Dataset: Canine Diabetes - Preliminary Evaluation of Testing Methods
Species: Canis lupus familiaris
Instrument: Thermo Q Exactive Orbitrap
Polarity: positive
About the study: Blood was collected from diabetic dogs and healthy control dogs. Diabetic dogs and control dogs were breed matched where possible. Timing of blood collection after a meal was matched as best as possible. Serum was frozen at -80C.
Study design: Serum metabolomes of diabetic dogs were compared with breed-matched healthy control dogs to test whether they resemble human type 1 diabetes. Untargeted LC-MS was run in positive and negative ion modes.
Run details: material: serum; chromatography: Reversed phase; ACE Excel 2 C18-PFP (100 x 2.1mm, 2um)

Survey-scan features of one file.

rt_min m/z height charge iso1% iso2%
9.91 442.3363 2.1e5 1 24 -
9.93 102.0065 2.9e5 - - -
9.93 83.5168 2.1e5 - - -
9.93 227.1272 1.9e5 - - -
9.93 223.1686 3.9e5 1 16 -
9.93 90.5067 3.7e5 - - -
9.93 327.2156 2.6e5 1 23 -
9.93 367.2079 1.7e5 - - -
9.93 82.0221 6.0e5 - - -
9.94 82.5371 3.1e5 - - -
9.94 83.5168 2.1e5 - - -
9.96 90.5067 3.6e5 - - -
9.96 222.1459 2.8e5 - - -
9.97 83.5168 2.5e5 - - -
9.97 102.0068 2.9e5 - - -
9.99 216.1587 3.5e5 1 15 -
9.99 79.0178 2.2e5 - - -
9.99 89.5066 1.1e6 - - -
9.99 151.1114 1.9e5 - - -
9.99 200.1640 4.4e5 - - -
10.00 402.1325 2.7e5 - - -
10.00 159.5302 5.0e5 - - -
10.00 164.0683 2.7e5 - - -
10.00 107.0485 2.7e5 - - -
10.00 601.2057 2.6e5 1 35 -
10.00 162.5326 2.4e5 - - -
10.00 152.5603 2.2e5 2 23 -
10.00 181.0437 2.1e5 2 28 -
10.00 194.0519 1.3e6 2 15 -
10.00 123.0439 1.1e6 1 10 -
10.00 172.0572 1.1e6 2 18 -
10.00 119.0490 6.1e5 1 8 -
10.00 147.0438 5.6e5 1 10 -
10.00 304.1145 4.7e5 1 19 -
10.00 201.5700 3.8e5 2 25 -
10.00 223.0490 3.5e5 2 27 -
10.00 175.5354 3.5e5 - - -
10.00 305.0433 2.9e5 - - -
10.00 413.6375 2.5e5 2 44 -
10.00 607.2220 2.1e5 1 43 -
10.00 160.5493 2.0e5 - - -
10.00 277.0265 1.9e5 - - -
10.00 221.0917 1.8e5 - - -
10.00 208.0596 1.8e5 - - -
10.00 385.6064 1.7e5 2 51 -
10.01 224.1277 2.2e5 - - -
10.01 273.0748 5.8e5 2 30 -
10.01 377.0781 2.2e5 - - -
10.01 326.0963 2.0e5 1 23 -
10.01 516.2980 9.4e5 1 32 9
10.01 498.2874 6.8e5 - - -
10.01 533.3244 6.4e5 - - -
10.01 230.1745 5.2e5 1 12 -
10.01 346.0699 3.7e5 1 18 -
10.01 252.1563 3.3e5 1 13 -
10.01 480.2769 3.1e5 - - -
10.01 366.0849 2.6e5 - - -
10.01 212.1638 2.6e5 - - -
10.01 169.1219 2.5e5 - - -
10.01 538.2797 2.1e5 1 30 -
10.01 160.5303 1.8e5 - - -
10.01 361.1057 1.8e5 - - -
10.02 534.3274 2.0e5 - - -
10.02 462.2659 1.7e5 - - -
10.03 554.2443 2.7e5 1 35 -
10.03 499.2904 2.2e5 1 29 -
10.03 377.1847 2.2e5 1 34 -
10.03 90.5067 3.4e5 - - -
10.03 89.5066 1.1e6 - - -
10.03 265.0811 4.4e5 1 13 -
10.03 102.0078 2.3e5 - - -
10.04 216.1953 2.5e5 - - -
10.05 90.5067 4.2e5 - - -
10.05 263.1609 2.1e5 1 17 -
10.05 70.0125 7.4e5 - - -
10.06 82.5371 3.1e5 - - -
10.06 88.0756 2.6e5 - - -
10.06 109.0416 2.6e5 - - -
10.06 349.2574 1.7e5 - - -
10.06 89.5066 1.3e6 - - -
10.06 82.0221 5.8e5 - - -
10.06 91.5044 1.8e5 - - -
10.07 361.1999 1.9e5 1 29 -
10.07 237.1091 2.3e5 1 14 -
10.08 95.0438 2.8e5 - - -
10.08 223.1686 3.4e5 1 15 -
10.08 102.0060 3.1e5 - - -
10.08 79.0178 2.2e5 - - -
10.09 89.5066 1.3e6 - - -
10.09 83.5168 2.3e5 - - -
10.09 82.5371 3.3e5 - - -
10.10 90.5067 4.6e5 - - -
10.12 103.0365 2.4e5 - - -
10.13 82.0221 5.9e5 - - -
10.13 83.5168 2.3e5 - - -
10.13 79.0178 1.8e5 - - -
10.14 88.0756 2.6e5 - - -
10.14 82.5371 3.0e5 - - -
10.14 90.5068 4.7e5 - - -
10.15 82.0221 6.2e5 - - -
10.15 95.0438 2.9e5 - - -
10.16 143.1064 2.0e5 - - -
10.16 213.1457 6.1e5 1 11 -
10.17 191.1637 4.1e5 1 11 -
10.17 311.1456 2.0e5 1 17 -
10.17 209.1167 5.4e5 1 14 -
10.17 83.5168 2.1e5 - - -
10.18 84.0637 3.3e5 - - -
10.18 347.2295 2.8e5 1 22 -
10.18 88.0756 2.6e5 - - -
10.20 95.0438 2.8e5 - - -
10.20 102.0061 3.0e5 - - -
10.21 91.5045 2.1e5 - - -
10.21 82.5371 3.0e5 - - -
10.22 83.5168 2.1e5 - - -
10.23 90.5067 4.8e5 - - -
10.24 349.2574 2.0e5 1 22 -
10.24 82.5371 2.7e5 - - -
10.24 79.0177 1.9e5 - - -
10.25 82.0221 5.5e5 - - -
10.25 83.5168 2.2e5 - - -
10.25 82.5371 2.8e5 - - -
10.26 89.5066 1.3e6 - - -
10.27 90.5067 4.7e5 - - -
10.28 82.0221 6.3e5 - - -
10.28 103.0314 4.8e5 - - -
10.28 70.0125 7.9e5 - - -
10.29 83.5168 2.2e5 - - -
10.29 221.0914 1.8e5 - - -
10.30 82.5371 3.2e5 - - -
10.30 95.0438 2.8e5 - - -
10.31 102.0607 3.0e5 - - -
10.31 89.5066 1.3e6 - - -
10.33 311.1455 2.0e5 1 17 -
10.33 89.5066 1.0e6 - - -
10.33 74.0600 5.7e5 - - -
10.33 317.2101 1.2e6 1 21 3
10.33 388.2682 8.8e5 1 22 -
10.33 393.2236 7.8e5 1 26 4
10.33 84.0637 4.0e5 - - -
10.33 291.1945 2.4e5 1 17 -
10.33 263.1998 2.3e5 1 19 -
10.33 188.0702 1.9e5 - - -
10.33 224.5920 1.8e5 2 30 -
10.34 225.6110 5.1e5 2 27 -
10.34 370.2583 2.6e5 1 22 -
10.34 309.2053 2.3e5 1 23 -
10.34 500.3782 2.1e5 1 26 -
10.34 196.0918 2.1e5 2 23 -
10.34 299.1996 1.7e5 1 30 -
10.34 246.1243 1.7e5 2 40 -
10.34 83.5168 2.0e5 - - -
10.35 82.0220 5.3e5 - - -
10.36 89.5066 1.1e6 - - -
10.37 83.5168 2.0e5 - - -
10.38 82.0221 6.0e5 - - -
10.38 90.5067 5.7e5 - - -
10.38 387.2727 2.0e5 - - -
10.38 427.2654 1.9e5 1 26 -
10.38 89.0080 1.7e5 - - -
10.38 70.0124 7.4e5 - - -
10.38 291.2157 2.0e5 1 22 -
10.38 313.1975 2.0e5 1 22 -
10.39 288.2161 3.3e5 1 21 -
10.40 89.5066 1.2e6 - - -
10.41 89.5066 1.2e6 - - -
10.41 88.0756 2.8e5 - - -
10.41 83.5168 2.1e5 - - -
10.41 99.0138 1.9e5 - - -
10.42 102.0057 2.8e5 - - -
10.43 82.5371 3.0e5 - - -
10.43 70.0125 7.1e5 - - -
10.44 250.1429 2.1e5 1 16 -
10.44 79.0178 1.8e5 - - -
10.44 89.5066 1.3e6 - - -
10.44 123.0802 3.0e5 - - -
10.44 89.0081 1.7e5 - - -
10.45 95.0438 3.2e5 - - -
10.45 181.1219 1.8e5 1 15 -
10.45 82.0221 6.4e5 - - -
10.45 102.0607 3.2e5 - - -
10.45 83.5168 2.1e5 - - -
10.45 311.1456 2.1e5 1 18 -
10.46 91.5044 2.3e5 - - -
10.47 427.2656 1.1e6 1 21 4
10.47 405.2836 6.6e5 1 22 4
10.47 242.6321 4.2e5 2 28 -
10.47 102.0079 2.7e5 - - -
10.47 83.5168 2.1e5 - - -
10.48 82.5371 2.7e5 - - -
10.48 79.0178 2.0e5 - - -
10.48 91.5045 2.1e5 - - -
10.48 177.0781 8.9e5 1 11 -
10.49 155.1063 3.1e5 1 12 -
10.49 89.5066 1.2e6 - - -
10.50 92.5223 3.2e5 - - -
10.51 82.0221 6.0e5 - - -
10.51 90.5068 5.8e5 - - -
10.51 84.0637 3.5e5 - - -
10.51 387.2729 2.1e5 - - -
10.53 83.5168 2.0e5 - - -
10.53 289.1538 1.7e5 - - -
10.54 226.1794 1.2e6 1 14 -
10.54 266.1719 9.0e5 1 15 -
10.54 182.5986 3.2e5 2 33 -
10.54 82.5371 2.9e5 - - -
10.55 79.0178 1.8e5 - - -
10.55 190.0858 4.7e5 1 12 -
10.55 102.0060 3.0e5 - - -
10.56 90.5067 5.8e5 - - -
10.57 83.5168 2.2e5 - - -
10.58 82.0221 5.7e5 - - -
10.59 387.2728 4.3e5 1 20 -
10.59 242.6320 4.2e5 2 22 -
10.59 405.2834 4.1e5 1 27 -
10.59 422.3102 2.4e5 1 23 -
10.59 222.1187 1.7e5 2 20 -
10.60 90.5067 6.1e5 - - -
10.60 91.5044 2.3e5 - - -
10.60 323.1454 2.1e5 1 18 -
10.61 227.1635 1.2e6 1 15 -
10.61 89.0081 1.8e5 - - -
10.62 89.5066 1.1e6 - - -
10.62 70.0125 6.7e5 - - -
10.62 91.5044 2.6e5 - - -
10.63 90.5067 6.2e5 - - -
10.64 89.0080 1.7e5 - - -
10.64 94.5456 2.5e5 - - -
10.65 89.5066 1.0e6 - - -
10.65 83.5168 2.2e5 - - -
10.65 155.1427 2.0e5 - - -
10.67 199.1800 2.6e5 1 14 -
10.67 180.5283 2.3e5 2 19 -
10.67 214.1795 2.2e5 1 14 -
10.67 237.0863 1.1e6 1 12 -
10.68 89.5066 1.1e6 - - -
10.68 256.1072 2.6e5 1 17 -
10.68 84.0637 3.7e5 - - -
10.68 89.0080 1.8e5 - - -
10.69 89.5066 1.1e6 - - -
10.69 167.0699 2.6e5 - - -
10.69 91.5045 2.5e5 - - -
10.69 208.0800 1.8e5 2 22 -
10.70 277.1427 6.4e5 1 20 -
10.70 210.1847 4.1e5 1 14 -
10.71 236.1615 2.2e5 - - -
10.71 79.0178 1.9e5 - - -
10.71 102.0057 2.7e5 - - -
10.72 82.5371 2.9e5 - - -
10.73 218.1534 6.0e5 1 15 -
10.73 83.5168 2.1e5 - - -
10.73 558.4202 2.1e5 1 31 -
10.73 82.0221 5.9e5 - - -
10.73 91.5044 2.8e5 - - -
10.74 82.5371 2.7e5 - - -
10.74 89.5066 1.1e6 - - -
10.76 246.1243 3.1e5 2 29 -
10.76 91.5044 2.5e5 - - -
10.76 335.2205 1.2e6 1 22 -
10.76 353.2312 1.2e6 1 23 3
10.76 216.6059 5.5e5 2 25 -
10.76 317.2101 3.6e5 1 24 -
10.76 393.2235 2.3e5 1 35 -
10.77 83.5168 2.4e5 - - -
10.77 89.5066 1.1e6 - - -
10.77 90.5067 7.3e5 - - -
10.78 82.5370 3.0e5 - - -
10.79 82.0221 5.6e5 - - -
10.79 91.5044 3.3e5 - - -
10.79 327.1402 1.7e5 1 19 -
10.79 102.0064 2.9e5 - - -
10.80 90.5067 7.6e5 - - -
10.80 83.5168 2.2e5 - - -
10.81 512.3335 2.6e5 1 21 -
10.81 89.5066 1.1e6 - - -
10.81 70.0124 6.4e5 - - -
10.81 166.0860 3.4e5 - - -
10.82 89.0081 1.9e5 - - -
10.82 79.0178 1.7e5 - - -
10.84 89.5066 1.0e6 - - -
10.84 102.0063 2.9e5 - - -
10.85 500.3031 3.3e5 1 33 10
10.85 82.0220 5.3e5 - - -
10.86 90.5067 8.0e5 - - -
10.86 102.0609 2.6e5 - - -
10.86 89.5066 1.0e6 - - -
10.86 187.1258 6.5e5 1 10 5
10.87 106.0411 1.9e5 - - -
10.87 127.0563 2.8e5 - - -
10.87 296.0910 2.1e5 1 17 -
10.88 112.0754 5.9e5 1 8 -
10.88 148.5491 5.3e5 - - -
10.88 147.5694 4.2e5 - - -
10.88 199.1072 4.0e5 - - -
10.88 86.0963 3.8e5 - - -
10.88 215.5778 2.9e5 2 18 -
10.88 352.1533 2.7e5 1 21 -
10.88 311.1267 2.2e5 1 16 -
10.88 134.5404 1.9e5 - - -
10.88 157.5545 1.8e5 - - -
10.88 276.1173 1.7e5 - - -
10.88 84.0637 4.4e5 - - -
10.88 136.0616 1.8e5 - - -
10.88 255.0643 1.7e5 - - -
10.88 467.0938 2.0e5 1 29 -
10.88 83.5168 2.0e5 - - -
10.90 89.0080 1.8e5 - - -
10.91 89.5066 1.0e6 - - -
10.92 70.0125 6.3e5 - - -
10.92 261.1089 3.6e5 1 18 -
10.92 92.5223 2.9e5 - - -
10.92 82.0221 5.2e5 - - -
10.92 83.5168 1.8e5 - - -
10.93 269.1375 1.3e6 1 15 -
10.93 174.5591 3.1e5 2 19 -
10.93 82.5371 2.6e5 - - -
10.93 195.0725 2.6e5 2 15 -
10.94 139.1115 1.8e5 - - -
10.94 235.1133 1.9e5 2 23 -
10.94 353.2288 1.1e6 1 18 3
10.94 313.2363 6.1e5 1 20 -
10.94 513.3372 3.7e5 1 20 -
10.95 205.6137 7.9e5 2 23 -
10.95 92.5223 2.8e5 - - -
10.95 348.2734 2.0e5 1 22 -
10.95 90.5067 7.9e5 - - -
10.95 296.1568 1.8e5 2 38 -
10.96 89.5066 9.3e5 - - -
10.96 82.5371 3.0e5 - - -
10.96 83.5168 2.1e5 - - -
10.96 366.2841 1.7e5 1 25 -
10.98 89.0081 2.2e5 - - -
10.98 89.5066 1.1e6 - - -
10.99 83.5168 2.0e5 - - -
10.99 253.1042 1.7e5 - - -
10.99 104.1067 5.1e5 1 7 -
11.00 512.3338 1.4e6 - - -
11.00 275.6436 4.8e5 2 27 -
11.00 327.1403 2.7e5 1 14 -
11.00 91.5044 3.5e5 - - -
11.00 92.5223 2.9e5 - - -
11.00 83.5168 1.9e5 - - -
11.01 102.0063 2.6e5 - - -
11.02 82.0221 5.6e5 - - -
11.02 83.5168 2.1e5 - - -
11.03 90.5067 9.1e5 - - -
11.03 89.5066 1.0e6 - - -
11.03 261.1089 7.7e5 1 13 -
11.04 82.0220 5.4e5 - - -
11.04 89.0081 2.3e5 - - -
11.04 239.1270 2.3e5 1 16 -
11.05 195.0647 1.7e5 - - -
11.05 405.2835 6.3e5 - - -
11.05 82.0221 5.0e5 - - -
11.05 222.1189 3.1e5 - - -
11.05 163.0387 3.0e5 - - -
11.06 82.5371 2.3e5 - - -
11.06 89.5066 9.8e5 - - -
11.06 205.6137 9.5e5 2 22 -
11.06 295.2260 5.9e5 1 18 -
11.06 89.0081 2.2e5 - - -
11.06 235.1133 2.2e5 2 29 -
11.06 213.5999 2.0e5 2 30 -
11.07 313.2363 8.7e5 1 18 -
11.07 427.2655 1.3e6 1 24 -
11.07 192.1378 6.9e5 1 14 -
11.07 327.1404 3.8e5 1 19 -
11.07 348.2734 3.5e5 1 20 -
11.08 195.1738 2.6e5 1 15 -
11.09 199.1687 2.3e5 1 12 -
11.09 616.4621 1.9e5 - - -
11.10 89.5066 9.8e5 - - -
11.10 89.0080 2.2e5 - - -
11.11 82.0221 5.1e5 - - -
11.12 90.5067 9.9e5 - - -
11.12 84.0637 5.1e5 - - -
11.13 89.5066 1.0e6 - - -
11.13 89.0081 2.2e5 - - -
11.13 500.3789 1.8e5 1 26 -
11.14 253.0812 6.3e5 1 13 -
11.14 209.0915 2.4e5 1 14 -
11.14 89.5066 1.0e6 - - -
11.16 82.0220 5.4e5 - - -
11.16 181.0403 3.2e5 - - -
11.16 83.5168 2.1e5 - - -
11.17 82.0220 5.0e5 - - -
11.17 157.1220 2.5e5 - - -
11.17 456.3523 2.2e5 1 24 -
11.17 89.5066 1.0e6 - - -
11.18 134.0445 5.4e5 - - -
11.18 196.0964 3.6e5 1 12 -
11.19 82.0221 4.9e5 - - -
11.19 89.0080 2.4e5 - - -
11.19 90.5067 9.7e5 - - -
11.20 70.0124 5.9e5 - - -
11.20 83.5168 1.8e5 - - -
11.20 82.0220 5.0e5 - - -
11.20 89.0080 2.5e5 - - -
11.21 91.5044 4.1e5 - - -
11.22 89.5066 1.1e6 - - -
